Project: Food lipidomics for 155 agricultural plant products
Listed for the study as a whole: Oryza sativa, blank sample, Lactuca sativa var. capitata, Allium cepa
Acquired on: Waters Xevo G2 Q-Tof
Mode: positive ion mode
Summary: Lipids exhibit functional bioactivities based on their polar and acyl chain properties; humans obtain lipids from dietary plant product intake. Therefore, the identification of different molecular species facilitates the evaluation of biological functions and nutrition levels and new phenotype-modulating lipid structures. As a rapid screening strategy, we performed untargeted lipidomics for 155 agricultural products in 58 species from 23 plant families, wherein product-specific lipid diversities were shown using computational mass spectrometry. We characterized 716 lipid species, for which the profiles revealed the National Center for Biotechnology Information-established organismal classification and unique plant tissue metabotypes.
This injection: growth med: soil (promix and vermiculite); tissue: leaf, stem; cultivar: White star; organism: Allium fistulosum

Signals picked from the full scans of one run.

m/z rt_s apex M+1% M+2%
595.495 451 5.7e2 - -
612.563 451 5.1e2 - -
887.799 451 5.0e2 - -
392.289 451 5.0e2 - -
767.675 451 4.6e2 - -
697.473 451 4.6e2 - -
1085.724 451 4.5e2 - -
1037.877 451 3.6e2 - -
1035.863 452 1.2e3 - -
745.594 452 8.8e2 67 -
1092.880 452 7.9e2 - -
638.642 452 5.7e2 43 -
871.720 452 3.7e2 - -
1093.899 452 3.7e2 - -
171.148 452 3.6e2 - -
784.652 452 2.8e2 - -
391.281 452 1.5e3 - -
190.958 452 1.3e3 - -
921.760 452 1.1e3 - -
397.381 452 1.0e3 - -
643.433 452 5.9e2 - -
209.081 452 3.6e2 - -
622.622 452 3.1e2 - -
714.504 453 1.1e3 43 42
881.711 453 1.0e3 - -
780.552 453 5.5e2 - -
457.378 453 5.0e2 - -
784.587 453 4.7e2 - -
1038.868 453 4.6e2 - -
1109.918 453 3.4e2 - -
691.513 453 3.3e2 59 -
782.571 454 1.4e3 62 -
671.614 454 1.1e3 - -
749.622 454 8.8e2 34 -
391.331 454 8.3e2 - -
413.319 454 7.4e2 - -
673.475 454 5.6e2 - -
267.209 454 4.3e2 - -
713.491 454 3.5e2 - -
149.932 455 1.3e3 - -
445.377 455 1.3e3 24 -
177.164 455 1.3e3 - -
203.181 455 1.2e3 - -
652.658 455 1.1e3 61 -
764.635 455 9.9e2 - -
688.498 455 8.1e2 - -
335.269 455 6.2e2 - -
579.420 455 5.6e2 - -
625.420 455 5.4e2 - -
754.677 455 4.8e2 - -
1544.186 455 2.8e2 - -
444.377 456 1.6e3 - -
409.382 456 1.5e3 - -
147.928 456 1.5e3 - -
960.825 456 1.3e3 23 -
188.957 456 1.3e3 - -
959.819 456 1.3e3 - -
707.701 456 8.2e2 - -
690.518 456 7.8e2 - -
993.843 456 7.1e2 - -
597.431 456 7.1e2 - -
137.134 456 5.8e2 - -
595.444 456 5.2e2 - -
598.430 456 4.8e2 - -
255.210 456 3.8e2 - -
409.394 456 3.8e2 - -
1037.859 456 3.3e2 - -
706.638 458 8.9e2 - -
792.706 458 8.9e2 - -
997.866 458 7.7e2 - -
873.583 458 6.9e2 - -
536.349 458 4.8e2 - -
552.426 458 4.3e2 - -
873.658 458 4.2e2 - -
780.557 458 3.7e2 - -
691.495 458 3.0e2 - -
999.823 459 5.4e2 - -
207.160 459 4.2e2 - -
998.838 459 3.0e2 - -
872.778 461 9.2e2 - -
938.765 461 7.3e2 - -
1464.974 461 2.9e2 - -
915.674 462 1.0e3 - -
894.542 462 8.5e2 78 -
895.530 462 8.2e2 - -
780.702 462 6.8e2 - -
923.793 462 6.7e2 - -
781.718 462 4.4e2 - -
830.723 464 1.0e3 - -
784.569 464 4.8e2 - -
167.037 464 3.3e2 - -
1036.883 465 1.4e3 - -
915.816 466 3.5e2 - -
1010.862 468 6.6e2 - -
177.164 470 1.1e3 - -
259.241 470 7.4e2 - -
806.718 470 6.0e2 - -
690.504 472 1.1e3 - -
666.677 472 7.5e2 - -
688.496 472 7.3e2 - -
